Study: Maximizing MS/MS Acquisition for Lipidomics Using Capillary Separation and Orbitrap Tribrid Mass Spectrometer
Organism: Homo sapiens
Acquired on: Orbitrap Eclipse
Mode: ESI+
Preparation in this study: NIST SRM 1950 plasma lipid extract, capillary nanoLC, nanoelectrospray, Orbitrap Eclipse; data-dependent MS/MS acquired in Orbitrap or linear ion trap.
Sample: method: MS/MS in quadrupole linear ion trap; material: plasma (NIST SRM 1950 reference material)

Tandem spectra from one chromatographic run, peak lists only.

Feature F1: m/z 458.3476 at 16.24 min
idx,mz,height
1,56.9550,21
2,70.9980,27
3,85.0210,19
4,88.0931,9
5,89.0170,48
6,109.0741,16
7,119.1110,10
8,121.1310,37
9,127.0851,100
10,133.1350,54
11,153.0760,20
12,165.0331,38
13,177.1500,9
14,181.0380,57
15,185.0520,18
16,199.1130,25
17,203.1091,59
18,209.0650,23
19,247.2381,20
20,270.2700,16
21,291.2461,24
22,308.3570,18
23,311.1381,9
24,315.1740,86
25,339.2860,42
26,412.3080,15
27,440.3701,11
28,441.4370,14

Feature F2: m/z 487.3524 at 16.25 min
idx,mz,height
1,155.1220,5
2,346.3720,100

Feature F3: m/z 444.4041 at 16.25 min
idx,mz,height
1,56.9680,8
2,71.0400,11
3,121.0790,5
4,139.1250,14
5,185.0880,27
6,203.1500,100

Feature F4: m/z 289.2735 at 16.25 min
idx,mz,height
1,42.9871,15
2,54.9261,9
3,56.9570,100
4,69.0301,11
5,71.0721,74
6,72.9460,15
7,81.0460,12
8,85.0300,57
9,89.0250,24
10,95.0940,14
11,99.0340,39
12,107.0830,19
13,109.0490,12
14,119.1600,9
15,121.1270,17
16,133.1630,9
17,135.1320,11
18,137.0720,8
19,147.0210,8
20,159.1540,9
21,163.0950,8
22,191.1451,8
23,201.2310,8
24,205.2030,14
25,215.0210,11
26,229.2401,10
27,233.0660,21
28,271.2080,28

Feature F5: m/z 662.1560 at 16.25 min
idx,mz,height
1,67.0770,18
2,81.0770,55
3,123.1551,43
4,166.0790,21
5,184.1770,100
6,202.1080,15
7,411.8630,6
8,468.6671,6
9,495.7330,6
10,510.9760,5
11,537.9141,9
12,619.8530,9

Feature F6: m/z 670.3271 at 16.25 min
idx,mz,height
1,541.1940,21
2,583.3010,5
3,597.2870,100
4,653.3651,18

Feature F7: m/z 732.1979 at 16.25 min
idx,mz,height
1,67.0900,6
2,97.1020,14
3,104.1290,6
4,111.0780,9
5,176.0741,8
6,184.1200,85
7,184.8931,9
8,193.1230,9
9,201.1930,6
10,208.0930,6
11,210.1571,65
12,211.1420,100
13,212.1711,15
14,236.1670,31
15,237.2231,41
16,254.0750,9
17,255.1230,23
18,256.1950,12
19,328.8521,7
20,401.0960,7
21,429.2761,7
22,492.3461,16
23,529.7170,7
24,551.6591,7
25,619.5310,10
26,670.3640,7
27,715.1170,7
28,715.5170,13

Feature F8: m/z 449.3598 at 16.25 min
idx,mz,height
1,57.0420,23
2,71.0741,55
3,81.0680,6
4,83.0640,9
5,97.0300,6
6,141.0840,100
7,149.0301,35
8,261.0190,12
9,261.9980,5
10,337.0230,9
11,337.8650,5
12,338.2430,7
13,393.0981,8
14,394.0710,27

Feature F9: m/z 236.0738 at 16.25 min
idx,mz,height
1,55.9730,14
2,57.0140,53
3,58.9220,5
4,76.9000,13
5,81.0470,8
6,95.1261,68
7,104.0460,21
8,105.0760,17
9,109.0491,9
10,133.0281,6
11,135.1040,5
12,136.1680,6
13,141.0150,76
14,148.0510,4
15,149.0351,5
16,176.2210,5
17,179.1910,12
18,180.0641,47
19,218.2571,12
20,219.0401,100
21,221.1980,6

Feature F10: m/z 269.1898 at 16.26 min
idx,mz,height
1,54.9011,31
2,56.9231,10
3,69.0340,8
4,81.0360,8
5,83.0581,6
6,99.0270,100
7,109.0610,5
8,121.1551,4
9,173.0930,4
10,209.0860,5
11,213.1790,8
12,241.1270,9
13,251.1240,5

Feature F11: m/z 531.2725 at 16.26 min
idx,mz,height
1,104.0881,96
2,105.0731,34
3,106.0861,9
4,119.1161,14
5,184.1140,100
6,185.0600,45
7,186.0240,33
8,470.3160,22
9,513.4230,32

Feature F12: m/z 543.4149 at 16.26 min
idx,mz,height
1,86.0741,6
2,104.0691,79
3,184.0750,100
4,216.0040,10
5,271.9310,34
6,360.3130,6
7,482.2450,21
8,484.3170,8
9,525.4830,17
10,543.4230,55

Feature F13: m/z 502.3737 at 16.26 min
idx,mz,height
1,57.0201,9
2,70.9940,10
3,85.0160,8
4,85.9740,16
5,88.0691,53
6,89.0140,41
7,107.0490,8
8,119.1541,10
9,120.9921,19
10,132.9511,48
11,147.0700,7
12,165.1171,22
13,177.0300,15
14,195.0031,9
15,209.1490,14
16,247.1640,24
17,291.2680,26
18,308.3670,8
19,339.2030,15
20,359.1660,36
21,361.2261,16
22,440.3751,10
23,441.2720,24
24,443.0570,9
25,443.5000,15
26,459.2620,100
27,484.4330,8
28,485.4030,20

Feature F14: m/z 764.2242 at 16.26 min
idx,mz,height
1,71.0320,5
2,88.9750,11
3,95.0180,6
4,109.1200,8
5,127.0080,19
6,128.1631,18
7,133.1600,13
8,142.1850,7
9,146.9841,12
10,149.1070,6
11,184.0850,42
12,209.1590,6
13,222.1541,7
14,222.8370,6
15,224.1591,34
16,233.0520,5
17,242.2140,8
18,250.1030,19
19,393.1681,14
20,489.9280,7
21,525.2260,28
22,581.2731,100
23,581.9620,8
24,632.6921,6
25,637.2941,51
26,662.3140,13
27,720.2560,9
28,746.3960,10

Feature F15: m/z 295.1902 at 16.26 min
idx,mz,height
1,57.0160,7
2,73.0201,20
3,91.0380,21
4,225.0680,100
5,227.0170,16
6,239.1071,4

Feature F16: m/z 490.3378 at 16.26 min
idx,mz,height
1,62.0521,12
2,88.0931,6
3,123.0800,4
4,316.2990,5
5,346.3100,7
6,347.3531,53
7,348.3770,28
8,349.3200,100
9,371.2560,7
10,381.3800,16
11,413.4140,5
12,472.4580,7

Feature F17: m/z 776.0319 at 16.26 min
idx,mz,height
1,84.0860,31
2,95.0301,42
3,109.1201,34
4,123.0101,51
5,170.0461,39
6,178.8900,37
7,197.0191,34
8,198.1170,66
9,262.1121,57
10,280.0250,56
11,296.8860,34
12,361.0080,32
13,384.7551,100
14,426.6760,36
15,427.0331,53
16,483.7431,83
17,495.8570,50
18,510.6511,48
19,511.0211,91
20,514.6750,47
21,533.9530,38
22,542.8040,57
23,543.1970,33
24,578.8351,31
25,605.8550,45
26,659.2161,92
27,660.2110,36
28,715.9720,50

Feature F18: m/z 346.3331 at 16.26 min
idx,mz,height
1,57.0630,72
2,58.0830,22
3,67.0971,77
4,82.1090,22
5,107.0991,44
6,109.1360,41
7,113.1451,13
8,121.1350,100
9,122.1281,11
10,135.1030,85
11,136.1360,12
12,149.1821,36
13,153.1071,12
14,163.1611,11
15,254.2731,23
16,272.3120,39

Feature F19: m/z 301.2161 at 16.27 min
idx,mz,height
1,43.9060,13
2,56.9991,61
3,61.9771,100
4,63.0020,18
5,71.0290,16
6,81.0291,20
7,85.0730,13
8,86.1080,19
9,95.0100,24
10,109.0710,25
11,121.1420,17
12,123.0861,15
13,133.0630,36
14,145.0941,22
15,147.0331,22
16,159.0641,19
17,160.9901,15
18,173.2180,37
19,175.0870,19
20,188.9970,19
21,194.0080,12
22,195.1040,14
23,215.8940,12
24,241.9640,18
25,245.0450,22
26,255.2150,14
27,283.1270,64
28,284.2581,86

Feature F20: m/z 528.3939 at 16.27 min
idx,mz,height
1,89.1181,4
2,184.0381,100
3,510.4120,19

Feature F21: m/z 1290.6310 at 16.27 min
idx,mz,height
1,525.1940,22
2,581.2200,100
3,581.7651,8
4,637.3660,98

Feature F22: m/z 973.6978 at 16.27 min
idx,mz,height
1,346.3690,100
2,426.3180,4
3,469.3521,11
4,487.3921,12
5,581.3450,8
6,582.2551,7
7,637.2950,8
8,638.3751,10

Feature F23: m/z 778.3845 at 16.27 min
idx,mz,height
1,88.0561,22
2,142.1490,100
3,143.0571,36
4,144.0840,11
5,582.2791,9
6,583.3090,13
7,639.3610,10

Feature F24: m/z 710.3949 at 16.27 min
idx,mz,height
1,74.0950,100
2,525.1780,9
3,581.3080,39
4,637.3020,20

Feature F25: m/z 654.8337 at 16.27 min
idx,mz,height
1,393.1280,5
2,525.2570,19
3,526.2380,17
4,581.3120,80
5,582.2610,100
6,637.4091,55
7,638.3810,78

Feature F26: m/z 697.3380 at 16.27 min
idx,mz,height
1,525.2150,25
2,581.2630,100
3,582.2910,9
4,637.3651,54
5,638.3210,6

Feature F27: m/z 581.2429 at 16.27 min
idx,mz,height
1,337.2180,52
2,393.2740,47
3,413.2680,4
4,469.3250,36
5,525.3210,100

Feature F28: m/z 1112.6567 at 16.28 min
idx,mz,height
1,117.0810,14
2,189.0530,15
3,195.1300,15
4,204.0350,14
5,308.0820,24
6,363.1091,100
7,364.0311,57
8,370.7320,17
9,381.2560,97
10,419.1790,54
11,420.1981,17
12,458.4061,16
13,475.1111,25
14,505.8800,15
15,525.1300,29
16,525.4410,20
17,528.4530,15
18,581.2571,54
19,581.9290,19
20,582.4080,19
21,604.4321,33
22,637.3580,55
23,731.4460,14
24,952.7850,14
25,992.5320,14
26,1028.4711,17
27,1034.4141,18
28,1094.6061,31

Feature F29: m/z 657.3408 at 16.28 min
idx,mz,height
1,526.1810,5
2,527.2130,12
3,528.1910,17
4,581.3330,11
5,582.3320,9
6,583.2841,30
7,584.2850,100
8,637.3320,6
9,638.3521,7
10,640.3800,72

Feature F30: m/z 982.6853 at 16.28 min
idx,mz,height
1,81.0920,5
2,123.0820,5
3,163.0971,5
4,184.0231,53
5,216.1810,6
6,285.1020,5
7,328.2921,10
8,346.3570,11
9,462.6871,5
10,478.2141,11
11,496.3240,100
12,568.7181,5
13,692.2760,4

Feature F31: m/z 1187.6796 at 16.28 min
idx,mz,height
1,86.0940,8
2,104.1020,47
3,124.9500,9
4,147.0010,5
5,184.0681,11
6,307.9400,7
7,346.0620,5
8,463.1250,6
9,485.1980,5
10,491.2810,5
11,492.2030,100
12,504.2760,6
13,519.1700,10
14,544.5530,10
15,551.4210,51
16,552.2140,7
17,566.1950,6
18,606.9980,4
19,658.3400,7
20,671.4310,5
21,835.4191,13
22,878.8800,6
23,886.2780,5
24,910.0150,8
25,969.6700,5
26,996.7021,10
27,999.8700,8
28,1085.0601,7

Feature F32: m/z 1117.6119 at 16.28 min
idx,mz,height
1,104.0670,14
2,173.0891,4
3,200.9430,6
4,206.0291,6
5,411.1051,5
6,421.3331,16
7,421.9290,8
8,481.3651,100
9,482.2970,96
10,483.3630,43
11,492.3780,6
12,504.2941,4
13,544.3450,4
14,609.9280,4
15,654.5071,7
16,717.9650,8
17,857.3680,4
18,902.6100,6
19,942.4980,6
20,1027.5560,4
21,1075.3611,4

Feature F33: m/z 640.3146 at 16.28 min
idx,mz,height
1,339.0720,5
2,395.0590,8
3,396.0530,5
4,471.0840,4
5,472.1320,4
6,527.1981,21
7,528.2571,35
8,583.2971,28
9,584.3000,100

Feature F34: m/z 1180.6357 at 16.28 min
idx,mz,height
1,113.0040,5
2,149.0851,8
3,228.9420,12
4,253.9390,5
5,261.7860,9
6,298.0331,5
7,321.3490,6
8,418.4650,7
9,485.2170,100
10,493.3990,12
11,543.9901,6
12,544.3840,69
13,545.5140,6
14,606.3270,6
15,635.9960,5
16,668.1611,7
17,752.6331,6
18,754.0800,8
19,789.4190,8
20,790.0680,5
21,816.2161,14
22,899.8530,7
23,933.1340,12
24,1008.1460,7
25,1032.9230,6
26,1077.1710,7
27,1119.6381,10
28,1168.6130,14

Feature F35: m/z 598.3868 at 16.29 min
idx,mz,height
1,86.0471,8
2,89.0301,9
3,104.0950,81
4,133.0500,6
5,184.0560,100
6,580.4141,17

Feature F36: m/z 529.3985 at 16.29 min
idx,mz,height
1,184.2140,100
2,258.1660,6
3,346.4141,9
4,511.5280,34

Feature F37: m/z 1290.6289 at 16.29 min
idx,mz,height
1,238.8730,9
2,374.2570,5
3,404.4050,9
4,469.3090,6
5,485.2040,8
6,525.1690,36
7,526.1970,23
8,527.1481,7
9,581.2690,51
10,581.6770,8
11,582.3100,94
12,582.9351,12
13,583.2740,86
14,583.8210,8
15,637.1030,16
16,637.4220,40
17,638.0620,15
18,638.4460,100
19,638.8280,9
20,639.3600,76
21,639.7490,6
22,659.1091,7
23,659.7410,4
24,1070.9930,4

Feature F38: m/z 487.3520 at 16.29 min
idx,mz,height
1,62.0140,9
2,346.3580,26
3,347.3340,21
4,348.3370,100

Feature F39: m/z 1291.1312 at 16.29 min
idx,mz,height
1,288.8430,5
2,294.9430,6
3,449.0560,9
4,526.4710,12
5,544.1370,6
6,581.4000,100
7,624.1390,8
8,636.9340,8
9,637.3470,47
10,637.9850,10
11,638.3710,27
12,655.3810,10
13,659.5110,10
14,668.7661,10

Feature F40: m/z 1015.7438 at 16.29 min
idx,mz,height
1,104.1090,64
2,184.0340,68
3,367.4361,4
4,379.3511,8
5,511.3150,22
6,529.5151,100
7,530.1370,9

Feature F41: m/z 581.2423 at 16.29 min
idx,mz,height
1,83.0311,4
2,147.0611,4
3,239.0681,5
4,337.0530,27
5,338.0670,16
6,393.1310,18
7,394.1161,21
8,469.1600,9
9,470.1841,23
10,525.2780,16
11,526.2180,100

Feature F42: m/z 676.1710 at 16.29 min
idx,mz,height
1,71.0710,5
2,73.0561,5
3,81.0250,22
4,83.0800,14
5,95.0851,21
6,97.1180,9
7,133.0790,5
8,137.1230,45
9,155.1640,12
10,183.9731,22
11,198.1510,100

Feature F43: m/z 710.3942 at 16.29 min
idx,mz,height
1,74.0981,100
2,184.0070,7
3,526.1440,6
4,581.3391,5
5,582.2350,23
6,637.3691,5
7,638.4310,21

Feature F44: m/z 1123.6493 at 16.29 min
idx,mz,height
1,104.1400,47
2,227.0500,14
3,346.3201,100
4,347.2360,23
5,348.1591,8
6,414.1470,10
7,423.9761,13
8,459.2201,9
9,463.0080,10
10,470.4770,17
11,485.2241,19
12,487.2020,14
13,488.2841,26
14,489.5760,12
15,500.7500,8
16,501.3820,16
17,519.1950,9
18,529.3810,8
19,531.3420,21
20,531.9880,12
21,590.3500,9
22,622.3771,10
23,662.1830,9
24,668.2130,9
25,682.3970,9
26,700.9990,10
27,885.0270,10
28,1089.8160,12

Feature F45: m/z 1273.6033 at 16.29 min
idx,mz,height
1,337.0031,4
2,393.1331,9
3,469.1680,6
4,525.1600,36
5,581.3130,100
6,637.3570,26

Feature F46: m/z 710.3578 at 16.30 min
idx,mz,height
1,74.0820,100
2,184.0830,9
3,525.2600,9
4,581.3720,29
5,637.3630,18

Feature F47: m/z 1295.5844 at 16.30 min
idx,mz,height
1,126.9200,5
2,129.1280,4
3,353.0220,4
4,599.0970,7
5,659.1411,32
6,659.4870,46
7,660.3260,100
8,661.3450,79
9,661.8201,8
10,977.4780,5

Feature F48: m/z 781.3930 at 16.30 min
idx,mz,height
1,88.0990,34
2,89.1210,6
3,142.0690,100
4,143.0550,46
5,144.0630,33
6,184.1170,16
7,185.0280,4
8,527.1120,12
9,583.3691,15
10,584.2090,17
11,584.5900,5
12,639.2890,5
13,640.3231,9
14,722.6730,4

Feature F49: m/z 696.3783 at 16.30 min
idx,mz,height
1,102.0800,4
2,123.1380,6
3,173.0870,4
4,184.0730,18
5,201.0710,5
6,393.1591,5
7,513.4330,9
8,525.1741,30
9,554.0070,4
10,581.2350,100
11,581.8510,7
12,596.4580,4
13,625.4110,6
14,637.3550,54

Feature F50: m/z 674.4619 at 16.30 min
idx,mz,height
1,184.0341,100
2,201.1220,5
3,202.1260,5
4,267.0070,11
5,322.9870,15
6,323.3160,13
7,415.1140,16
8,433.2210,10
9,471.2350,11
10,489.1840,4
11,527.2490,15

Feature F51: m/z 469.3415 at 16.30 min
idx,mz,height
1,56.9470,14
2,83.0820,45
3,84.0510,11
4,85.1010,5
5,87.0081,7
6,89.0160,5
7,102.1380,8
8,109.0430,5
9,111.0961,5
10,123.1360,6
11,141.0600,8
12,142.0670,14
13,154.9270,17
14,159.1020,18
15,160.0520,17
16,184.0121,5
17,227.0670,10
18,227.9211,7
19,239.0530,20
20,240.0421,21
21,273.3051,13
22,284.0601,5
23,310.1050,10
24,412.9830,25
25,414.0990,100
26,417.2631,13
27,435.4520,5
28,452.2840,9
